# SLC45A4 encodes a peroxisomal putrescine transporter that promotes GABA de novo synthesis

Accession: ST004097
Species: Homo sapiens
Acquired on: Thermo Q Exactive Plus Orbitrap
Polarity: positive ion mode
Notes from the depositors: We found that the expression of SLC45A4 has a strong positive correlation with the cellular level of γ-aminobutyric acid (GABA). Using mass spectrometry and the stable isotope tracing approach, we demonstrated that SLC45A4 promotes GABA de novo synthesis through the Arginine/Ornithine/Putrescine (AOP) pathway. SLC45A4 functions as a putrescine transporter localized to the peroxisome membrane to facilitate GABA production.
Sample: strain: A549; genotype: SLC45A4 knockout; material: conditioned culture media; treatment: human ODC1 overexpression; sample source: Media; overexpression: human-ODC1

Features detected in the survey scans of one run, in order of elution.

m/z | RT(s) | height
535.883 | 211 | 1.5e5
576.910 | 211 | 1.2e5
214.988 | 211 | 1.1e5
588.959 | 211 | 1.0e5
595.935 | 211 | 7.1e4
619.882 | 211 | 6.6e4
197.961 | 212 | 4.2e4
126.066 | 212 | 4.1e4
392.288 | 212 | 4.0e4
650.396 | 218 | 4.1e4
135.114 | 220 | 4.9e4
619.882 | 220 | 8.9e4
598.915 | 220 | 5.0e4
612.942 | 220 | 4.2e4
550.915 | 220 | 4.0e4
555.890 | 221 | 4.6e4
556.910 | 222 | 1.4e5
121.084 | 222 | 1.2e5
214.988 | 222 | 9.9e4
595.935 | 222 | 7.9e4
535.883 | 223 | 1.6e5
579.908 | 223 | 1.5e5
576.910 | 223 | 1.4e5
588.959 | 223 | 9.2e4
615.940 | 223 | 5.3e4
103.055 | 223 | 1.0e5
138.055 | 223 | 9.9e4
474.291 | 224 | 5.5e4
177.038 | 224 | 4.2e4
275.110 | 228 | 5.2e4
214.988 | 229 | 1.8e5
619.882 | 229 | 1.6e5
595.935 | 229 | 1.6e5
588.959 | 229 | 1.6e5
555.890 | 229 | 1.1e5
612.942 | 229 | 7.9e4
540.890 | 229 | 5.7e4
478.860 | 229 | 5.7e4
595.913 | 229 | 5.7e4
567.942 | 229 | 5.6e4
256.014 | 229 | 5.3e4
573.911 | 229 | 5.0e4
577.872 | 229 | 4.6e4
495.869 | 229 | 4.1e4
496.304 | 230 | 3.9e4
105.043 | 231 | 8.2e4
181.015 | 231 | 4.4e4
176.997 | 232 | 6.4e4
141.983 | 232 | 5.5e4
239.978 | 232 | 5.1e4
222.005 | 233 | 1.5e5
301.056 | 234 | 4.8e4
588.959 | 235 | 1.4e5
612.942 | 235 | 6.9e4
539.882 | 235 | 4.9e4
184.046 | 235 | 4.4e4
184.057 | 235 | 4.0e4
202.001 | 235 | 6.0e4
302.196 | 235 | 5.4e4
204.994 | 235 | 4.8e4
202.994 | 235 | 1.4e5
140.068 | 236 | 4.6e4
175.001 | 236 | 1.6e5
115.062 | 236 | 1.5e5
183.062 | 237 | 4.2e4
576.910 | 237 | 1.9e5
200.005 | 237 | 1.7e5
595.935 | 237 | 1.2e5
240.028 | 237 | 6.5e4
256.014 | 237 | 6.1e4
550.915 | 237 | 4.8e4
400.254 | 237 | 4.5e4
366.139 | 237 | 4.3e4
612.941 | 237 | 4.3e4
159.970 | 237 | 4.3e4
203.995 | 237 | 4.4e4
496.304 | 237 | 4.0e4
200.034 | 238 | 8.6e4
628.383 | 238 | 5.4e4
258.030 | 238 | 4.6e4
139.988 | 238 | 1.3e5
157.974 | 238 | 1.0e5
180.978 | 239 | 5.3e4
176.066 | 239 | 5.2e4
89.048 | 239 | 7.7e4
358.162 | 240 | 5.0e4
363.117 | 241 | 7.1e4
120.104 | 241 | 3.9e4
401.207 | 242 | 1.2e5
420.279 | 243 | 1.4e5
335.181 | 243 | 7.0e4
133.099 | 243 | 6.1e4
132.150 | 243 | 4.9e4
94.066 | 243 | 3.9e4
134.106 | 244 | 7.1e4
121.125 | 244 | 5.1e4
289.293 | 244 | 4.3e4
378.129 | 245 | 5.7e4
293.196 | 246 | 3.8e4
492.317 | 247 | 1.2e5
